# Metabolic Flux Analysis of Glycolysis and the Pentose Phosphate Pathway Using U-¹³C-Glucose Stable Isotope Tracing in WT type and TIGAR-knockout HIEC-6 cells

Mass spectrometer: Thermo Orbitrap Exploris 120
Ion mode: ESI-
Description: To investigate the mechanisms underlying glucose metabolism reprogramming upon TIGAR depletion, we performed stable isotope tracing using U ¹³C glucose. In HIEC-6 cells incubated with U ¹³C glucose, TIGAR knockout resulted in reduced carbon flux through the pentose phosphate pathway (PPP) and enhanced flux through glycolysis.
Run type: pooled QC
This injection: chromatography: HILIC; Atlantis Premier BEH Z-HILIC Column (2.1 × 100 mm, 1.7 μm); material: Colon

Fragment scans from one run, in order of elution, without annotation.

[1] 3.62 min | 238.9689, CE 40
• 59.0139|100
• 141.0170|17
• 201.0713|18
• 202.0788|44
• 203.0867|52
• 223.0287|31

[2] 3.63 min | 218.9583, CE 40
• 59.0141|11
• 115.9554|18
• 159.9456|20
• 174.9686|9
• 201.0717|40
• 202.0788|100
• 202.9780|4
• 203.0868|99

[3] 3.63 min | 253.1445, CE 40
• 201.0714|32
• 202.0788|96
• 203.0868|100
• 209.1543|17

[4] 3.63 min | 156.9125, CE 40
• 59.0139|100

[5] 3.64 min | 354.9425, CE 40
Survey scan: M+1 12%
• 59.0138|100
• 156.9911|23
• 158.9896|7
• 201.0713|20
• 202.0788|55
• 203.0868|57

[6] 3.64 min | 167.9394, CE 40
• 61.4531|55
• 102.1228|51
• 108.9260|94
• 152.9160|100

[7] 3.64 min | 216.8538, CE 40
• 59.0139|100
• 116.9288|11
• 174.9925|30
• 199.8506|14
• 201.0715|23
• 202.0788|61
• 203.0864|66
• 216.8544|10

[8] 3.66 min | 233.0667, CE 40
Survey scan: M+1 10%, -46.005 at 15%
• 59.0140|5
• 85.0300|5
• 143.0355|10
• 201.0718|32
• 202.0788|98
• 203.0872|100

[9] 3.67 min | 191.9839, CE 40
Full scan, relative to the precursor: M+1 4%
• 54.8249|4
• 59.0139|100
• 76.8019|4
• 132.9710|14
• 176.9611|11

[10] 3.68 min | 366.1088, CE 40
• 201.0716|41
• 202.0788|100
• 203.0872|91
• 366.1091|11

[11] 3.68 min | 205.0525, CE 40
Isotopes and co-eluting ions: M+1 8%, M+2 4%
• 59.0138|5
• 201.0713|40
• 202.0788|100
• 203.0870|97

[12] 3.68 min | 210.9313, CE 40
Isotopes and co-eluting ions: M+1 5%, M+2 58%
• 59.0139|19
• 68.9962|5
• 107.9287|13
• 151.9185|13
• 201.0714|46
• 202.0788|100
• 203.0872|94

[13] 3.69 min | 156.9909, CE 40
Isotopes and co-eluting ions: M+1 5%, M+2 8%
• 59.0138|100

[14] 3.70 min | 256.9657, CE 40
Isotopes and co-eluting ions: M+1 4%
• 59.0139|84
• 201.0717|40
• 202.0788|99
• 203.0866|100

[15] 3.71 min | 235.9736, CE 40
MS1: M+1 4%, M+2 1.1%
• 59.0139|100
• 60.0173|7
• 133.9680|5
• 201.0716|8
• 202.0788|17
• 203.0872|17

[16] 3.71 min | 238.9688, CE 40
• 59.0139|100
• 141.0175|12
• 201.0713|20
• 202.0788|56
• 203.0869|56
• 223.0281|35

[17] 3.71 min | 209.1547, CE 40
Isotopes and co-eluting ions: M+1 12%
• 201.0710|32
• 202.0788|95
• 203.0869|100
• 209.1549|23

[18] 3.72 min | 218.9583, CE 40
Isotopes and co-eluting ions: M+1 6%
• 59.0140|13
• 115.9554|15
• 159.9455|17
• 174.9687|9
• 201.0712|39
• 202.0788|100
• 203.0869|97

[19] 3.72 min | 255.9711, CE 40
• 59.0139|17
• 60.0174|9
• 201.0719|36
• 202.0788|98
• 203.0869|100

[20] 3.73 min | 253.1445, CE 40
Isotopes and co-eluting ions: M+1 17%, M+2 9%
• 201.0713|38
• 202.0788|99
• 203.0868|100
• 209.1546|23

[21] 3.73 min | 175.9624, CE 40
• 51.7935|24
• 59.0141|100
• 63.3265|26
• 70.3749|23
• 87.9832|76
• 125.2854|25
• 131.9725|45
• 166.7801|23

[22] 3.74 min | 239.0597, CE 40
• 59.0139|100
• 93.0017|4
• 141.0172|15
• 201.0714|22
• 202.0788|53
• 203.0867|57
• 223.0287|48

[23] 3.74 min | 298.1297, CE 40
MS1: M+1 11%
• 101.0604|4
• 151.0759|4
• 201.0715|40
• 202.0788|100
• 202.1030|6
• 203.0868|95
• 298.1304|12

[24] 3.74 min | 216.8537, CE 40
• 59.0139|100
• 116.9288|10
• 174.9926|28
• 199.8508|15
• 201.0716|18
• 202.0788|47
• 203.0869|45
• 216.8539|9

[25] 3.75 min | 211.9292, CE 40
• 59.0139|7
• 79.9575|11
• 80.9652|8
• 106.9810|8
• 124.0076|100
• 152.0025|12
• 182.0129|13
• 201.0720|7
• 202.0788|17
• 203.0868|18

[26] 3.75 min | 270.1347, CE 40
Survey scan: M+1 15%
• 201.0714|36
• 202.0788|100
• 203.0868|91
• 270.1352|7

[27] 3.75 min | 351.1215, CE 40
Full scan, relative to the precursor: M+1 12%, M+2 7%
• 59.0139|11
• 201.0716|40
• 202.0788|99
• 203.0869|100
• 209.1544|16

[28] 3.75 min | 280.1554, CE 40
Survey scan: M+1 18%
• 136.0898|8
• 191.1449|15
• 201.0718|41
• 202.0788|100
• 203.0871|100
• 209.1553|8
• 280.1573|7

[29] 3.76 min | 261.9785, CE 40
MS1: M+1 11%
• 99.9263|10
• 141.9366|8
• 201.0717|38
• 202.0788|100
• 203.0870|98
• 261.9787|5

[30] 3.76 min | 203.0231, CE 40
• 59.0139|100
• 74.0245|8
• 76.0172|6
• 201.0718|80
• 203.0247|15

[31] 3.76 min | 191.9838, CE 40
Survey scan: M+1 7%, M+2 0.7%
• 59.0138|100
• 132.9709|18
• 176.9606|9

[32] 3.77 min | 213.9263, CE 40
• 59.0141|12
• 81.9531|7
• 110.9234|6
• 124.0081|7
• 126.0031|33
• 154.9133|9
• 169.9368|8
• 201.0719|36
• 202.0788|98
• 203.0869|100

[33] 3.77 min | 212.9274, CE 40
• 59.0136|15
• 79.9577|5
• 109.9243|11
• 124.0072|25
• 125.0114|15
• 153.9149|11
• 201.0714|38
• 202.0788|100
• 203.0867|98

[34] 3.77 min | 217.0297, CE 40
• 59.0138|100
• 116.9285|8
• 174.9927|29
• 199.8514|14
• 201.0716|16
• 202.0788|40
• 203.0868|40

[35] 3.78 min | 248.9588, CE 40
• 61.9883|22
• 201.0716|36
• 202.0788|100
• 202.1029|4
• 203.0869|86
• 205.1599|7

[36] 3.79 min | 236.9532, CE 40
• 59.0139|100
• 60.0171|8
• 116.9286|35
• 133.9678|6
• 177.9581|5
• 201.0715|6
• 202.0788|14
• 203.0870|13

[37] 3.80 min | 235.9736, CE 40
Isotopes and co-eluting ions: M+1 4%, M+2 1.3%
• 59.0139|100
• 60.0172|7
• 116.9286|34
• 133.9681|5
• 177.9580|5
• 201.0715|5
• 202.0788|12
• 203.0868|11

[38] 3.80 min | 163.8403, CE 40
• 61.0013|7
• 72.0094|27
• 147.0450|63
• 163.8404|100

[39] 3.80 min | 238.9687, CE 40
• 59.0139|100
• 91.0224|6
• 116.9288|13
• 194.9062|7
• 201.0715|23
• 202.0788|68
• 203.0871|60
• 223.0285|69

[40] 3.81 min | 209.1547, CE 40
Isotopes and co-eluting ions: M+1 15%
• 121.0299|4
• 201.0715|43
• 202.0788|100
• 203.0872|100
• 209.1553|36

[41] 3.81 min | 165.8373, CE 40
• 64.0454|7
• 79.9573|8
• 165.8373|100

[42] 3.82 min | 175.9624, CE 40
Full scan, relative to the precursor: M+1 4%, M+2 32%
• 59.0139|100
• 78.9732|30
• 87.9830|88
• 131.9727|99

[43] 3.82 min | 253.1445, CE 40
• 201.0713|40
• 202.0788|98
• 203.0866|100
• 209.1551|15

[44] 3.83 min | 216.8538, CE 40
• 59.0138|100
• 116.9285|15
• 174.9925|29
• 199.8509|22
• 201.0712|15
• 202.0788|35
• 203.0868|35
• 216.8539|12

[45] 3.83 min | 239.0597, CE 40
• 59.0139|100
• 74.9911|7
• 91.0224|10
• 116.9287|15
• 135.9660|5
• 141.0171|6
• 201.0716|32
• 202.0788|80
• 203.0868|75
• 223.0286|77

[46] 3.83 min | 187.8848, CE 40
• 118.2127|13
• 128.8714|100
• 143.8947|79
• 153.8470|12

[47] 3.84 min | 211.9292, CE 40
• 59.0138|55
• 108.9260|28
• 152.9157|47
• 167.9408|37
• 185.9399|13
• 187.9192|6
• 201.0713|33
• 202.0788|100
• 203.0872|83
• 211.9296|12

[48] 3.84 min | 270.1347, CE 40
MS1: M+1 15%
• 201.0713|41
• 202.0788|100
• 203.0870|97
• 270.1334|5

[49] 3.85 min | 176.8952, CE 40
• 52.2703|48
• 59.0139|100
• 61.5910|42
• 67.1071|54
• 75.6434|43

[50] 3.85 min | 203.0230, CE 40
• 55.9600|6
• 59.0138|100
• 61.9885|8
• 201.0714|83
• 203.0244|13

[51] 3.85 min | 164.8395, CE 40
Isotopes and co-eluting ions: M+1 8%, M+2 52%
• 105.9724|12
• 108.8686|12
• 121.0293|15
• 149.0096|16
• 164.8389|100

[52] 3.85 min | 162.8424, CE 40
• 61.9886|47
• 66.0099|18
• 118.9269|20
• 118.9924|19
• 135.0429|25
• 162.8424|100

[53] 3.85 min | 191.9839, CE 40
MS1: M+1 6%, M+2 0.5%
• 59.0138|100
• 132.9707|12
• 176.9607|11

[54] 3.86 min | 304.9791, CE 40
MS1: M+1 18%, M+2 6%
• 162.9168|6
• 177.9037|5
• 201.0711|40
• 202.0788|100
• 203.0868|94
• 304.9798|10

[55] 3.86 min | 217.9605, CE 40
• 59.0140|14
• 60.0174|6
• 114.9576|13
• 116.9284|8
• 117.9292|6
• 158.9474|9
• 200.8514|18
• 201.0714|39
• 202.0788|99
• 203.0871|100

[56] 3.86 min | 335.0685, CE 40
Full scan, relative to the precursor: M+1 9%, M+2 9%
• 79.9573|15
• 201.0720|16
• 202.0788|41
• 203.0869|42
• 237.0915|100

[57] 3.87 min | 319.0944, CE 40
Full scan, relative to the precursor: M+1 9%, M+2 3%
• 79.9575|16
• 201.0717|8
• 202.0788|22
• 203.0869|24
• 237.0917|100

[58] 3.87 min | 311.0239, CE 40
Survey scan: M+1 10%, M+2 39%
• 79.9575|15
• 201.0717|14
• 202.0788|37
• 203.0871|33
• 237.0916|100

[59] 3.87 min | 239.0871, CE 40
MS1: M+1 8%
• 59.0139|11
• 79.9575|5
• 81.9532|39
• 108.9765|3
• 116.9284|2
• 201.0716|5
• 202.0788|11
• 203.0867|13
• 223.0286|9
• 239.0879|100

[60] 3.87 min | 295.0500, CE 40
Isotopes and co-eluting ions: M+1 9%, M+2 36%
• 79.9574|13
• 201.0711|7
• 202.0788|19
• 203.0867|17
• 237.0916|100
• 295.0504|15

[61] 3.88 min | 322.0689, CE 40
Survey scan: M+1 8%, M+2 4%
• 61.9884|33
• 79.9575|17
• 201.0715|5
• 202.0788|12
• 203.0870|12
• 237.0917|100
• 322.0698|16

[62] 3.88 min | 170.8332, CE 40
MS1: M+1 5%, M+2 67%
• 66.0100|8
• 119.0242|4
• 127.0767|12
• 170.8335|100

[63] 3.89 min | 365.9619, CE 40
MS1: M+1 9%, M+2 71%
• 79.9574|33
• 201.0715|7
• 202.0788|18
• 203.0869|20
• 237.0917|100
• 329.9861|98
• 365.9626|15

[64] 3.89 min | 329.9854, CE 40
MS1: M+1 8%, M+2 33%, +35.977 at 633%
• 201.0716|39
• 202.0788|93
• 203.0869|88
• 235.0760|9
• 329.9858|100

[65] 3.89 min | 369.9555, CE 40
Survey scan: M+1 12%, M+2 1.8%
• 79.9574|31
• 81.9534|8
• 201.0714|19
• 202.0788|46
• 203.0869|48
• 237.0916|96
• 239.0882|27
• 331.9832|100
• 333.9802|16
• 369.9567|20

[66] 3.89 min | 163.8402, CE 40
• 72.0093|3
• 147.0451|9
• 154.0695|1
• 163.8405|100

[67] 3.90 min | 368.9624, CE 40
• 79.9574|28
• 201.0714|33
• 202.0788|79
• 203.0870|79
• 237.0921|4
• 238.0944|100
• 240.0928|6
• 330.9888|41
• 332.9854|56
• 368.9621|14

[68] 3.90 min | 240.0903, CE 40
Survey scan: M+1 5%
• 79.9574|3
• 81.9532|39
• 82.9613|2
• 108.9769|2
• 201.0715|8
• 202.0788|19
• 203.0871|20
• 224.0294|2
• 240.0912|100

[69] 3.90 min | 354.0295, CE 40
• 59.0139|100
• 201.0714|19
• 202.0788|48
• 203.0871|52
• 354.0312|11

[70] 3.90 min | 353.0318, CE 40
• 59.0139|100
• 201.0718|24
• 202.0788|66
• 203.0870|62
• 235.0760|8

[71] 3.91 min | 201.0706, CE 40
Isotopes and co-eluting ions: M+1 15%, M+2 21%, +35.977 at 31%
• 59.0139|100
• 159.0155|4
• 201.0712|23

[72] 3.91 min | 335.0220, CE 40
• 79.9575|21
• 98.9393|14
• 114.9343|43
• 201.0714|14
• 202.0788|40
• 203.0874|38
• 237.0919|100
• 335.0269|9

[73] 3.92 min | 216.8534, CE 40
• 59.0139|77
• 99.9261|5
• 116.9286|81
• 174.9928|24
• 199.8513|100
• 201.0714|26
• 202.0788|71
• 203.0869|72
• 216.8540|72

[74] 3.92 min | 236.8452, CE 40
• 79.9574|100
• 80.9654|4
• 106.9809|7
• 201.0717|9
• 202.0788|25
• 203.0870|24

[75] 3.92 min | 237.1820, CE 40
• 79.9574|100
• 80.9653|5
• 106.9810|8
• 201.0715|11
• 202.0788|30
• 203.0871|27

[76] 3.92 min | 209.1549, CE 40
• 201.0712|36
• 202.0788|100
• 203.0869|95
• 209.1545|41

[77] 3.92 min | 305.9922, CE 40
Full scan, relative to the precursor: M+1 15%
• 100.9339|16
• 116.9286|100
• 169.9557|5
• 195.9711|11
• 201.0718|29
• 202.0788|84
• 203.0870|81
• 225.9455|5
• 225.9823|4
• 305.9919|9

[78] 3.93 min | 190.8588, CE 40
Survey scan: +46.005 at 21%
• 59.0141|4
• 61.9884|10
• 87.9831|6
• 131.9732|6
• 144.8665|100
• 190.8599|6

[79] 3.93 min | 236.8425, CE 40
• 79.9574|100
• 106.9812|7
• 201.0713|11
• 202.0788|30
• 203.0867|30

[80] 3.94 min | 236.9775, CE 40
• 79.9574|100
• 80.9651|5
• 106.9810|8
• 201.0718|12
• 202.0788|23
• 203.0873|24

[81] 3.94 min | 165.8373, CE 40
• 79.9574|1
• 165.8375|100

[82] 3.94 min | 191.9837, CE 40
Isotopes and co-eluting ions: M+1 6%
• 59.0139|100
• 61.9885|7
• 132.9711|10
• 145.8661|5
• 146.8645|15
• 176.9607|11

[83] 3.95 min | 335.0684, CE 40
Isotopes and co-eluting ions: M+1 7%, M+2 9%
• 79.9574|20
• 114.9340|7
• 201.0714|15
• 202.0788|40
• 203.0872|39
• 237.0915|100

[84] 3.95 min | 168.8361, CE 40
• 85.0809|3
• 99.8956|4
• 168.8362|100

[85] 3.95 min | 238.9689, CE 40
• 59.0139|38
• 79.9574|15
• 81.9532|100
• 81.9613|13
• 116.9286|15
• 194.9066|11
• 201.0712|18
• 202.0788|41
• 203.0868|39
• 223.0285|30

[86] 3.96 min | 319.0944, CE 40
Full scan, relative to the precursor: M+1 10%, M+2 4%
• 79.9574|18
• 201.0721|5
• 202.0788|18
• 203.0870|17
• 237.0916|100

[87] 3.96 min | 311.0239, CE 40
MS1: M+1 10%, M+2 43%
• 79.9574|13
• 201.0711|18
• 202.0788|56
• 203.0869|56
• 237.0916|100

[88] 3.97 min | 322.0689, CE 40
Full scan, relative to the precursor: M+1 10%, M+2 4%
• 61.9884|36
• 79.9575|17
• 201.0717|11
• 202.0788|39
• 203.0870|39
• 237.0917|100
• 322.0690|15

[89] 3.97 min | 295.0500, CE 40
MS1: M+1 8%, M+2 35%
• 79.9574|14
• 201.0712|11
• 202.0788|36
• 203.0869|34
• 237.0916|100
• 295.0503|15

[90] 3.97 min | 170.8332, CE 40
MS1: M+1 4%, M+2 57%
• 58.4505|3
• 58.8816|3
• 170.8333|100

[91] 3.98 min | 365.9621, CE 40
• 201.0716|33
• 202.0788|100
• 203.0867|93
• 237.0925|9
• 329.9856|6

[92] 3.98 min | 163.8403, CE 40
• 50.0231|2
• 72.0092|8
• 147.0458|15
• 163.8405|100

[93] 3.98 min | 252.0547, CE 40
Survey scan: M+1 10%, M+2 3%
• 62.9912|5
• 114.0562|14
• 161.0337|7
• 201.0716|34
• 202.0788|95
• 203.0866|100
• 222.0443|5
• 252.0541|14

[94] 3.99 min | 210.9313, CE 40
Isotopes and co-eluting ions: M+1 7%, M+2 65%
• 59.0140|20
• 107.9283|14
• 151.9174|17
• 201.0714|41
• 202.0788|100
• 203.0871|97

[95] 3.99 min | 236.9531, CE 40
• 59.0139|88
• 60.0172|6
• 79.9574|100
• 80.9654|4
• 106.9810|10
• 116.9287|53
• 133.9682|5
• 201.0717|8
• 202.0788|24
• 203.0870|22

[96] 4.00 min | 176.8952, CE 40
• 51.0013|100
• 55.2816|100
• 56.4624|79
• 77.8735|86
• 87.8221|77
• 88.7555|81
• 97.4350|77
• 107.2994|94

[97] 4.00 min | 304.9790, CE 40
• 59.0139|100
• 141.0170|57

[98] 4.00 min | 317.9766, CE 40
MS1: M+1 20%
• 59.0139|100
• 141.0173|5
• 191.9839|8
• 201.0716|20
• 202.0788|56
• 203.0869|49
• 235.9738|40

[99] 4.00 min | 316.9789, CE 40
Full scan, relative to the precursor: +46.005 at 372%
• 59.0139|65
• 131.9727|5
• 141.0176|5
• 201.0717|38
• 202.0788|100
• 203.0869|92
• 234.9769|15

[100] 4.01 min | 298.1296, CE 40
• 201.0711|38
• 202.0788|92
• 203.0868|100

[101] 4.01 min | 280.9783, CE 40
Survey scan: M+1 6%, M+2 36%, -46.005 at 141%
• 59.0139|17
• 116.9726|100
• 201.0714|14
• 202.0788|35
• 203.0872|33

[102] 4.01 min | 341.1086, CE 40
• 94.9252|6
• 201.0714|32
• 202.0788|91
• 203.0871|100

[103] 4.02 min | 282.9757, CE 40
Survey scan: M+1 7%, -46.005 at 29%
• 59.0139|50
• 118.9696|80
• 141.0179|4
• 201.0258|28
• 201.0712|36
• 202.0788|100
• 203.0870|100

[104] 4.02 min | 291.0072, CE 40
• 59.0138|62
• 127.0014|46
• 141.0170|20
• 201.0712|40
• 202.0788|100
• 203.0871|99

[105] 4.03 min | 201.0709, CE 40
• 59.0139|100
• 118.9696|15
• 157.0366|4
• 201.0715|25

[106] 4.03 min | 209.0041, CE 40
• 59.0138|29
• 127.0010|15
• 141.0163|4
• 201.0713|35
• 202.0788|100
• 203.0870|89

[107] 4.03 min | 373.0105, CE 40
• 59.0139|79
• 127.0014|80
• 141.0171|59
• 201.0718|35
• 202.0788|100
• 203.0870|94

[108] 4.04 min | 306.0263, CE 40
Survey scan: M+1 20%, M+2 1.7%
• 59.0139|38
• 60.0173|13
• 61.0183|11
• 61.9886|12
• 141.0174|8
• 143.0216|9
• 144.0246|7
• 201.0714|44
• 202.0788|99
• 203.0871|100

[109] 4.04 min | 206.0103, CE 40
• 79.9574|18
• 124.0075|100
• 201.0716|7
• 202.0788|16
• 203.0870|17

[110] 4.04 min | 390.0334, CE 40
• 59.0139|71
• 60.0172|23
• 61.0180|17
• 141.0171|39
• 142.0205|26
• 143.0216|22
• 144.0251|16
• 201.0715|40
• 202.0788|100
• 203.0871|98

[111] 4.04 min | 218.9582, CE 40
• 115.9558|10
• 159.9459|9
• 201.0715|35
• 202.0788|100
• 203.0870|93

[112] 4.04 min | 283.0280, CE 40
• 59.0139|32
• 118.9695|56
• 201.0257|23
• 201.0717|33
• 202.0788|100
• 203.0868|91
• 203.1106|5

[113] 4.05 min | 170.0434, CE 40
• 59.0139|9
• 88.0404|100

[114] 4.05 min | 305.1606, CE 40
• 59.0139|100
• 141.0171|60
• 201.0714|5
• 202.0788|11
• 203.0869|12

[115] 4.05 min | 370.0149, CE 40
• 79.9574|8
• 124.0077|100
• 201.0713|11
• 202.0788|25
• 203.0872|26
• 206.0108|13

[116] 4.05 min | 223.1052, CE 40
• 59.0139|100
• 141.0172|27
• 202.0788|10
• 203.0870|10

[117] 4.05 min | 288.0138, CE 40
• 79.9577|7
• 124.0077|100
• 201.0719|16
• 202.0788|41
• 203.0874|38
• 206.0114|9

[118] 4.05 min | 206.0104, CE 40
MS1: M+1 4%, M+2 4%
• 79.9575|16
• 124.0075|46
• 125.0107|44
• 201.0716|42
• 202.0788|95
• 203.0872|100
